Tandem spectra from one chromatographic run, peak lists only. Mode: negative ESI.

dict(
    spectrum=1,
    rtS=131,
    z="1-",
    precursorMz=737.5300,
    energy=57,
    msms={168.0402: 999, 169.0419: 64, 279.2286: 43}
)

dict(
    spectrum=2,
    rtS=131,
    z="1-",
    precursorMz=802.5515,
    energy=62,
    msms={134.9822: 40, 152.9927: 69, 168.0408: 99, 224.0652: 64, 255.2291: 663, 256.2325: 123, 279.2289: 999, 280.2314: 193, 281.2441: 391, 303.2281: 169, 304.2298: 47, 305.2427: 119, 448.3110: 46, 466.3287: 51}
)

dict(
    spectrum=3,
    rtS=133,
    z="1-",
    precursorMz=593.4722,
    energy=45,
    msms={171.0995: 236, 277.2111: 109, 279.2294: 999, 281.2441: 211, 297.2396: 596, 313.2327: 167, 315.2504: 604, 515.4779: 115, 557.4485: 129, 558.4506: 130, 559.4674: 221, 575.4576: 226, 577.4752: 151, 593.4663: 180}
)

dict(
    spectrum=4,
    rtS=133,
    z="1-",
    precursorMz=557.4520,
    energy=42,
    msms={224.0653: 103, 281.2426: 41, 282.2470: 44, 283.2597: 999, 284.2627: 143}
)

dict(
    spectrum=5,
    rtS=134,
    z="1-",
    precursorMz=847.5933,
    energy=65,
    msms={168.0401: 999, 169.0432: 59, 255.2294: 106, 279.2295: 51, 283.2599: 216, 284.2635: 99, 303.2271: 62, 305.2445: 379, 306.2472: 130, 307.2570: 64}
)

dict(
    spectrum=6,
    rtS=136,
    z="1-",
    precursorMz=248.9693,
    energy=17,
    msms={185.0178: 17, 202.9867: 9, 208.1712: 10, 248.9692: 999}
)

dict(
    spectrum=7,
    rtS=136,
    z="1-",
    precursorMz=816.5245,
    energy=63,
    msms={168.0400: 450, 224.0676: 95, 255.2296: 999, 256.2321: 252, 259.2380: 45, 277.2095: 43, 279.2291: 765, 280.2327: 112, 281.2452: 216, 282.2469: 43, 283.2600: 207, 303.2289: 435, 305.2451: 740, 306.2472: 71}
)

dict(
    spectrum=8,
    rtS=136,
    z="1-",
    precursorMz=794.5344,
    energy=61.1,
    msms={168.0398: 275, 224.0659: 53, 255.2294: 718, 256.2319: 158, 279.2294: 545, 280.2320: 179, 281.2438: 999, 282.2464: 251, 283.2599: 108}
)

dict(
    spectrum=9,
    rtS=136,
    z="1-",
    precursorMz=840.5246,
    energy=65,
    msms={135.1143: 48, 168.0386: 209, 224.0671: 182, 255.2294: 999, 256.2314: 143, 279.2302: 158, 280.2316: 64, 281.2451: 239, 283.2588: 376, 303.2295: 272, 305.2430: 119, 327.2226: 48, 329.2438: 80, 331.2610: 53}
)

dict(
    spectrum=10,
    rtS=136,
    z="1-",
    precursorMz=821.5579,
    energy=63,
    msms={168.0403: 378, 169.0443: 42, 224.0677: 56, 255.2276: 45, 279.2291: 999, 280.2320: 499, 281.2438: 544, 282.2467: 86, 283.2596: 642, 284.2641: 199, 305.2441: 47, 306.2493: 51}
)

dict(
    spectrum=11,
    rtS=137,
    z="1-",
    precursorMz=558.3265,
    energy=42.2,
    msms={224.0661: 99, 281.2436: 64, 283.2605: 999, 284.2628: 303}
)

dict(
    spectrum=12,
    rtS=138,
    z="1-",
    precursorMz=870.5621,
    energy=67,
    msms={109.0595: 102, 110.8960: 142, 112.9823: 161, 152.9922: 97, 168.0395: 352, 224.0669: 175, 248.9788: 83, 257.2314: 69, 281.2461: 139, 283.2590: 999, 284.2621: 256, 285.2697: 75, 329.2440: 214, 331.2597: 357}
)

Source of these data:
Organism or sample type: Homo sapiens
Acquired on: Agilent 6550 QTOF
Method: HILIC negative mode
Clinical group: unexplained infertility
Material: follicular fluid
This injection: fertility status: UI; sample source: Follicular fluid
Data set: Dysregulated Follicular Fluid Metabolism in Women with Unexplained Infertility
